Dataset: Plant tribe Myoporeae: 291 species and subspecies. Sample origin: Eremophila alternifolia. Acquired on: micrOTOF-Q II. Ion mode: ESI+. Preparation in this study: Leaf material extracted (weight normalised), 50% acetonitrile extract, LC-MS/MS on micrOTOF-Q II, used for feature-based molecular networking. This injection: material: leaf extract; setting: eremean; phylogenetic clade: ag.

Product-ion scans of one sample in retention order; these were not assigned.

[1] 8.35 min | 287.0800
91.054, 100%
92.056, 11%
167.036, 8%
213.093, 28%
214.100, 4%
226.059, 14%
241.086, 18%

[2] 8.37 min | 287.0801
91.054, 100%
92.060, 7%
167.033, 9%
211.070, 3%
213.090, 34%
214.095, 7%
226.066, 8%
227.070, 3%
241.088, 21%
242.087, 4%

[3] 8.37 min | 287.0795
91.054, 100%
92.058, 5%
167.034, 10%
213.092, 33%
214.092, 5%
226.064, 11%
241.086, 14%

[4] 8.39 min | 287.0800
91.054, 100%
92.058, 8%
167.038, 6%
213.091, 34%
214.093, 4%
226.062, 13%
241.087, 19%
242.087, 4%

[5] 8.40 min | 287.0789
91.054, 100%
92.057, 9%
167.035, 7%
213.091, 30%
214.094, 5%
226.062, 10%
241.084, 19%

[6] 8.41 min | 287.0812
91.054, 100%
92.059, 9%
167.036, 9%
213.090, 32%
214.096, 7%
226.061, 11%
241.085, 17%
269.080, 3%

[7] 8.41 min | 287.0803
91.054, 100%
92.057, 8%
167.033, 9%
213.091, 28%
214.101, 3%
226.062, 9%
240.076, 3%
241.087, 23%
242.088, 3%
269.082, 3%

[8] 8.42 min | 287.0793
91.055, 100%
92.058, 6%
167.035, 9%
213.092, 29%
214.097, 4%
226.063, 14%
227.070, 3%
241.089, 16%
242.090, 4%

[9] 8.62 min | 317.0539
121.065, 12%
155.032, 4%
249.199, 5%
301.031, 9%
302.042, 100%
303.045, 17%

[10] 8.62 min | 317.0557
93.067, 4%
121.062, 3%
271.104, 3%
301.031, 6%
302.043, 100%
303.048, 15%
304.038, 5%

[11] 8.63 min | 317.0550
274.066, 5%
301.034, 6%
302.042, 100%
303.050, 12%
304.049, 5%

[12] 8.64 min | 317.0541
137.016, 3%
274.050, 5%
301.033, 5%
302.042, 100%
303.046, 15%

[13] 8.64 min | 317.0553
274.049, 4%
301.038, 5%
302.044, 100%
303.048, 19%
304.043, 3%

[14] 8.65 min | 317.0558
274.043, 5%
302.043, 100%
303.046, 15%

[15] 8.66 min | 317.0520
301.037, 7%
302.042, 100%
303.051, 12%

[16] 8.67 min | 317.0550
274.050, 4%
301.029, 6%
302.045, 100%
303.047, 16%

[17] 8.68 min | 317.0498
161.060, 4%
274.048, 6%
301.031, 7%
302.042, 100%
303.044, 23%

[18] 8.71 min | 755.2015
175.039, 4%
207.066, 100%
208.073, 6%
209.071, 4%
309.065, 5%
339.088, 10%
339.176, 3%
363.078, 5%
393.099, 14%
394.095, 4%
405.287, 4%
411.108, 53%
412.106, 9%
429.114, 12%
429.182, 3%
430.121, 5%
477.118, 3%
495.115, 5%
617.170, 4%
647.180, 4%
666.201, 4%
671.169, 4%
672.175, 4%
701.177, 5%
719.198, 14%
720.206, 6%
737.220, 7%
738.220, 9%

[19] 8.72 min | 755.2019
175.038, 4%
207.065, 100%
208.069, 11%
309.076, 3%
339.087, 7%
363.087, 4%
393.097, 12%
411.104, 59%
412.110, 16%
413.119, 4%
429.119, 13%
495.138, 9%
617.169, 4%
665.186, 5%
666.176, 4%
671.168, 6%
701.182, 7%
702.184, 5%
719.185, 11%
720.204, 5%
720.279, 3%
737.199, 11%
738.221, 5%
738.305, 4%

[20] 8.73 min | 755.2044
175.042, 4%
207.066, 100%
208.071, 10%
339.091, 7%
363.089, 4%
393.097, 18%
394.099, 3%
411.109, 57%
412.113, 15%
429.116, 20%
430.121, 7%
495.124, 6%
531.157, 3%
617.175, 5%
665.198, 6%
671.178, 5%
701.187, 7%
702.200, 5%
719.192, 9%
720.213, 8%
737.208, 17%
738.216, 7%
755.211, 16%

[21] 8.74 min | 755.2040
207.065, 100%
208.069, 16%
309.076, 4%
339.091, 5%
340.100, 4%
363.089, 5%
393.102, 13%
394.098, 5%
411.108, 65%
412.110, 14%
413.118, 5%
429.118, 16%
430.115, 4%
477.121, 3%
495.124, 6%
531.142, 3%
531.197, 3%
617.161, 4%
647.157, 3%
665.186, 7%
671.184, 5%
672.174, 4%
701.186, 8%
702.187, 5%
719.191, 9%
720.211, 3%
737.213, 14%
738.226, 6%

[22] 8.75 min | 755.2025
175.040, 8%
207.065, 100%
208.071, 13%
339.089, 7%
363.086, 8%
393.098, 16%
394.095, 3%
411.106, 68%
412.110, 18%
413.126, 3%
429.116, 18%
430.117, 8%
465.119, 5%
495.139, 8%
513.135, 3%
617.162, 5%
647.173, 4%
648.179, 3%
665.164, 4%
666.176, 4%
666.286, 4%
671.189, 6%
701.181, 10%
702.188, 3%
719.199, 14%
720.199, 5%
737.211, 13%
738.216, 10%

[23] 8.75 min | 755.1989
175.041, 4%
207.066, 100%
208.067, 12%
339.088, 4%
363.082, 7%
393.094, 15%
411.111, 54%
412.114, 19%
429.120, 15%
430.117, 4%
495.125, 4%
531.155, 3%
617.175, 3%
665.188, 5%
671.183, 4%
701.198, 7%
701.296, 3%
702.184, 4%
719.198, 13%
719.339, 3%
720.202, 5%
737.210, 11%
737.318, 4%
738.227, 5%

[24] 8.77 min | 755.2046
175.039, 5%
207.066, 100%
208.070, 10%
321.078, 5%
339.086, 9%
363.089, 5%
393.101, 14%
394.099, 4%
411.109, 46%
412.113, 14%
429.119, 17%
459.128, 5%
495.119, 11%
513.127, 3%
513.172, 4%
531.142, 3%
647.169, 3%
647.246, 3%
665.186, 9%
666.194, 5%
671.165, 3%
701.193, 6%
719.199, 13%
720.214, 4%
737.202, 14%
738.214, 6%
738.291, 4%
755.212, 13%

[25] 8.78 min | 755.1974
207.068, 100%
208.072, 7%
339.086, 13%
364.103, 4%
393.098, 20%
394.107, 6%
411.107, 70%
412.115, 23%
429.126, 17%
430.124, 7%
477.114, 5%
495.125, 10%
531.143, 6%
617.174, 4%
618.167, 5%
665.189, 7%
666.162, 4%
666.222, 4%
671.192, 10%
683.165, 5%
701.176, 5%
702.186, 4%
703.187, 4%
719.201, 10%
720.184, 5%
721.187, 4%
737.210, 16%
738.217, 16%

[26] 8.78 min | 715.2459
81.069, 7%
149.097, 9%
339.082, 9%
393.100, 17%
394.087, 5%
411.108, 100%
411.254, 5%
412.111, 24%
429.116, 21%
430.122, 5%
559.188, 10%
577.186, 5%
590.271, 7%
607.204, 8%
613.206, 8%
625.233, 10%
643.217, 17%
643.418, 6%
644.204, 9%
644.258, 6%
661.215, 19%
662.240, 12%
679.245, 28%
680.241, 15%
680.278, 13%
697.246, 29%
698.249, 17%
698.368, 7%

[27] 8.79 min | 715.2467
149.096, 15%
339.089, 10%
363.085, 7%
375.093, 6%
393.096, 22%
394.109, 5%
411.105, 100%
412.110, 34%
429.124, 22%
430.133, 7%
559.210, 8%
560.185, 5%
589.228, 5%
607.218, 9%
613.219, 6%
625.217, 8%
631.216, 7%
643.218, 17%
643.310, 7%
644.225, 13%
661.215, 21%
662.235, 8%
679.242, 35%
680.234, 17%
681.205, 4%
681.256, 6%
697.242, 30%
698.263, 13%

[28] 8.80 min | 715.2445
149.096, 17%
339.085, 7%
363.086, 5%
375.084, 4%
393.097, 21%
394.100, 6%
411.108, 100%
412.109, 22%
429.117, 24%
430.126, 6%
477.114, 4%
559.198, 9%
560.198, 4%
589.209, 7%
607.215, 7%
613.199, 10%
613.277, 5%
625.214, 11%
643.220, 21%
644.221, 10%
649.205, 4%
661.238, 22%
662.238, 9%
679.236, 27%
680.236, 14%
681.244, 4%
697.250, 30%
698.252, 15%

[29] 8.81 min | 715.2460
149.098, 14%
339.081, 10%
363.091, 8%
393.097, 23%
394.098, 5%
411.107, 100%
412.111, 30%
413.115, 7%
429.118, 30%
430.124, 9%
559.187, 11%
560.198, 6%
589.204, 7%
607.215, 7%
613.213, 12%
614.208, 6%
625.223, 9%
643.214, 28%
643.303, 12%
644.220, 10%
661.224, 21%
662.235, 13%
679.237, 29%
680.247, 14%
681.242, 6%
697.244, 45%
698.260, 12%
699.264, 5%

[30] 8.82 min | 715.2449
149.096, 28%
339.089, 11%
363.082, 5%
375.084, 6%
393.094, 28%
394.106, 5%
411.108, 100%
412.112, 24%
413.114, 6%
429.120, 25%
430.120, 8%
477.120, 4%
559.194, 7%
589.207, 5%
607.207, 11%
608.234, 4%
613.208, 9%
614.196, 4%
625.232, 7%
631.210, 5%
643.217, 24%
644.217, 10%
661.229, 26%
662.228, 9%
679.233, 33%
680.245, 15%
697.238, 36%
698.255, 14%

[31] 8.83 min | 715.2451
149.097, 19%
339.090, 6%
363.080, 7%
393.098, 23%
394.098, 5%
411.107, 100%
412.111, 21%
429.119, 22%
430.125, 6%
477.110, 4%
559.197, 8%
577.213, 4%
589.212, 6%
607.222, 9%
613.214, 8%
625.228, 11%
626.237, 4%
631.212, 6%
643.216, 16%
644.209, 6%
661.230, 24%
662.242, 11%
679.239, 32%
680.238, 13%
680.343, 6%
697.250, 31%
698.247, 15%
699.266, 6%

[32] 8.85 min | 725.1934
177.056, 100%
178.055, 12%
279.111, 4%
339.089, 9%
363.082, 7%
376.079, 3%
393.094, 21%
393.225, 4%
411.104, 63%
412.100, 8%
429.121, 10%
430.120, 5%
430.180, 3%
459.110, 3%
495.123, 4%
587.150, 6%
587.224, 5%
617.155, 6%
635.187, 3%
636.174, 6%
641.163, 6%
642.171, 6%
671.181, 9%
672.188, 5%
689.182, 13%
690.198, 5%
707.191, 10%
708.201, 5%

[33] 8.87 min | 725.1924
177.055, 100%
178.058, 14%
309.077, 5%
339.087, 7%
363.080, 6%
375.074, 4%
393.093, 23%
394.101, 6%
411.108, 63%
411.233, 4%
412.114, 14%
413.115, 4%
429.116, 24%
431.120, 4%
495.130, 5%
496.127, 4%
531.161, 5%
587.155, 9%
588.149, 5%
617.154, 7%
635.177, 4%
641.160, 5%
671.176, 10%
672.179, 5%
689.190, 12%
690.179, 7%
707.192, 12%
707.282, 7%

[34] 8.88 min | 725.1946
145.031, 3%
177.055, 100%
178.058, 9%
339.087, 6%
363.082, 6%
393.096, 18%
411.109, 65%
412.114, 17%
413.117, 5%
429.120, 16%
430.113, 5%
495.128, 5%
531.158, 3%
587.163, 5%
617.167, 4%
635.169, 7%
641.162, 7%
642.145, 4%
671.182, 12%
672.171, 4%
689.201, 10%
690.194, 5%
707.192, 11%
707.362, 3%
708.203, 7%

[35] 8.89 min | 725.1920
177.055, 100%
178.058, 9%
309.072, 4%
339.092, 5%
363.085, 8%
393.097, 22%
394.107, 5%
411.110, 58%
412.113, 20%
429.117, 18%
430.153, 4%
495.121, 7%
531.167, 3%
587.153, 7%
635.173, 5%
636.192, 3%
641.165, 8%
671.179, 10%
672.184, 5%
689.182, 10%
707.216, 9%

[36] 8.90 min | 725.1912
177.054, 100%
178.058, 9%
339.094, 8%
363.081, 7%
393.096, 20%
411.108, 73%
412.112, 12%
429.121, 14%
430.124, 4%
495.124, 7%
587.140, 6%
587.210, 3%
617.165, 4%
635.175, 8%
641.169, 6%
642.169, 4%
653.172, 3%
659.167, 3%
671.180, 12%
672.171, 3%
689.196, 13%
690.201, 6%
707.196, 14%
708.199, 8%

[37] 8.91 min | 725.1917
145.026, 10%
177.055, 100%
178.058, 10%
309.080, 4%
339.085, 6%
363.090, 4%
364.094, 4%
393.103, 17%
394.098, 5%
411.109, 72%
412.117, 20%
429.117, 16%
430.150, 4%
477.125, 6%
495.131, 8%
513.133, 4%
587.157, 8%
588.154, 3%
635.190, 5%
641.169, 8%
659.172, 6%
671.166, 9%
671.285, 4%
672.170, 4%
689.178, 12%
690.181, 9%
707.194, 16%
708.207, 5%

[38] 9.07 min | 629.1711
93.067, 6%
119.080, 5%
147.078, 8%
149.096, 11%
161.097, 6%
199.106, 7%
243.100, 10%
261.111, 46%
262.118, 18%
279.122, 6%
287.056, 100%
288.050, 15%
307.117, 46%
308.126, 16%
325.119, 11%
343.140, 42%
564.977, 9%

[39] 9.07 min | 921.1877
270.036, 4%
285.080, 10%
461.108, 100%
462.113, 35%

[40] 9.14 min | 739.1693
97.029, 18%
167.036, 28%
177.055, 100%
178.066, 6%
245.085, 7%
255.066, 79%
256.065, 7%
273.099, 6%
291.085, 41%
292.088, 6%
292.116, 6%
309.091, 10%
431.103, 44%
432.104, 9%
433.115, 8%
521.653, 6%
694.123, 5%

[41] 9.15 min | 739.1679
97.028, 19%
167.033, 28%
177.056, 100%
178.058, 12%
215.142, 5%
245.080, 7%
246.082, 4%
253.234, 4%
255.068, 77%
256.063, 10%
291.088, 55%
309.101, 18%
310.097, 5%
431.097, 56%
432.103, 13%
433.097, 5%
485.134, 8%

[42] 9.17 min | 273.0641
91.054, 11%
103.054, 7%
121.030, 3%
149.024, 48%
153.019, 66%
153.066, 5%
154.022, 4%
171.080, 3%
199.075, 100%
200.080, 13%
227.070, 19%
255.067, 7%
271.062, 7%

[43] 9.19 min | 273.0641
91.054, 8%
103.054, 6%
121.027, 4%
149.025, 48%
150.028, 5%
153.019, 60%
154.020, 4%
181.066, 5%
199.076, 100%
200.080, 12%
227.071, 18%
255.067, 8%
271.061, 4%

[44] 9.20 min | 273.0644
91.055, 7%
103.054, 5%
149.024, 41%
150.028, 4%
153.018, 53%
154.022, 4%
181.063, 4%
199.076, 100%
200.080, 11%
209.060, 3%
227.070, 19%
255.066, 6%
271.062, 4%

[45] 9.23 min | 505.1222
153.017, 11%
257.080, 100%
258.084, 18%
259.090, 4%

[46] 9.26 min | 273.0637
91.055, 9%
103.054, 3%
121.027, 3%
149.024, 44%
150.029, 3%
153.019, 52%
153.067, 4%
154.021, 4%
181.064, 4%
199.076, 100%
200.078, 13%
227.070, 18%
228.076, 3%
255.066, 6%

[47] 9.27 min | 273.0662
91.055, 10%
103.054, 5%
149.023, 47%
150.027, 5%
153.019, 52%
181.064, 4%
199.076, 100%
200.080, 13%
209.058, 4%
227.071, 17%
228.073, 3%
255.067, 5%

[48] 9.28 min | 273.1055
91.055, 10%
103.053, 5%
121.029, 4%
149.024, 50%
150.026, 5%
153.019, 63%
153.065, 5%
154.023, 4%
181.065, 4%
199.076, 100%
200.079, 14%
209.065, 3%
227.070, 19%
255.070, 6%

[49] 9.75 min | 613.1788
81.067, 4%
97.036, 3%
105.031, 3%
119.082, 10%
147.083, 5%
148.095, 3%
149.096, 18%
167.103, 4%
243.100, 3%
261.113, 51%
262.114, 9%
271.060, 100%
272.063, 13%
279.121, 10%
289.110, 4%
307.118, 41%
308.119, 10%
309.144, 3%
325.129, 12%
326.135, 3%
343.142, 57%
344.142, 13%

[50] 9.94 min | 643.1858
119.084, 5%
141.064, 5%
147.079, 10%
149.098, 16%
205.121, 6%
233.111, 7%
261.110, 43%
262.124, 7%
279.131, 12%
301.074, 100%
302.073, 16%
307.111, 42%
308.123, 16%
325.136, 16%
326.132, 6%
343.141, 41%
344.142, 6%
369.261, 7%

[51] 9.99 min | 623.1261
241.050, 82%
242.056, 8%
269.046, 100%
270.049, 18%
271.062, 9%
299.079, 4%
431.077, 53%
431.209, 5%
432.073, 13%
